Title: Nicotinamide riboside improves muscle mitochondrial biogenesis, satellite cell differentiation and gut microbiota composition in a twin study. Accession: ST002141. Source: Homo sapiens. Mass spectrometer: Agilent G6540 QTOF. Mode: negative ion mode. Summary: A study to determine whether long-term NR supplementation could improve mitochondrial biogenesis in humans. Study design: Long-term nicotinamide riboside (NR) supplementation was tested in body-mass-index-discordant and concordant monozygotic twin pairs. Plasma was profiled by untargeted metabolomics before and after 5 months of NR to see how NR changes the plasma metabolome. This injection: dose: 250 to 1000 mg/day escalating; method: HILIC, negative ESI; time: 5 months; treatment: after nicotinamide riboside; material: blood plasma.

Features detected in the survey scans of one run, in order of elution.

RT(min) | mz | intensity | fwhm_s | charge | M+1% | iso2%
10.93 | 484.993 | 1.0e3 | 9 | - | - | -
10.93 | 542.999 | 9.0e2 | 7 | - | - | -
10.93 | 496.994 | 9.0e2 | 9 | - | - | -
10.93 | 259.000 | 9.0e2 | 18 | - | - | -
10.94 | 490.995 | 1.2e3 | 23 | - | - | -
10.94 | 526.995 | 9.8e2 | 5 | - | - | -
10.95 | 292.986 | 1.2e3 | 12 | - | - | -
10.95 | 462.995 | 1.1e3 | 21 | - | - | -
10.95 | 404.999 | 1.0e3 | 10 | - | - | -
10.95 | 578.994 | 9.6e2 | 9 | - | - | -
10.95 | 402.996 | 9.6e2 | 11 | - | - | -
10.95 | 780.995 | 8.8e2 | 12 | - | - | -
10.95 | 518.993 | 8.7e2 | 15 | - | - | -
10.96 | 286.992 | 9.7e2 | 12 | - | - | -
10.96 | 354.991 | 9.5e2 | 4 | - | - | -
10.96 | 494.998 | 8.9e2 | 9 | - | - | -
10.96 | 282.999 | 8.7e2 | 15 | - | - | -
10.97 | 468.995 | 1.2e3 | 15 | - | - | -
10.97 | 356.993 | 1.1e3 | 5 | - | - | -
10.97 | 254.990 | 8.0e2 | 6 | - | - | -
10.98 | 274.994 | 1.3e3 | 21 | - | - | -
10.98 | 500.993 | 1.1e3 | 16 | - | - | -
10.98 | 851.007 | 8.3e2 | 19 | - | - | -
10.98 | 788.988 | 8.1e2 | 4 | - | - | -
10.99 | 562.998 | 1.1e3 | 17 | - | - | -
10.99 | 682.997 | 1.1e3 | 10 | - | - | -
10.99 | 641.002 | 1.0e3 | 10 | - | - | -
10.99 | 847.005 | 9.2e2 | 20 | - | - | -
10.99 | 690.994 | 8.1e2 | 7 | - | - | -
11.00 | 322.996 | 1.2e3 | 4 | - | - | -
11.00 | 360.994 | 1.1e3 | 18 | - | - | -
11.00 | 650.997 | 9.9e2 | 5 | - | - | -
11.01 | 296.995 | 1.0e3 | 13 | - | - | -
11.01 | 678.997 | 1.0e3 | 7 | - | - | -
11.01 | 610.996 | 1.0e3 | 9 | - | - | -
11.01 | 813.002 | 9.3e2 | 9 | - | - | -
11.01 | 943.002 | 9.3e2 | 7 | - | - | -
11.01 | 727.006 | 8.8e2 | 21 | 1 | 70 | -
11.01 | 861.015 | 8.4e2 | 12 | - | - | -
11.02 | 473.000 | 1.3e3 | 10 | - | - | -
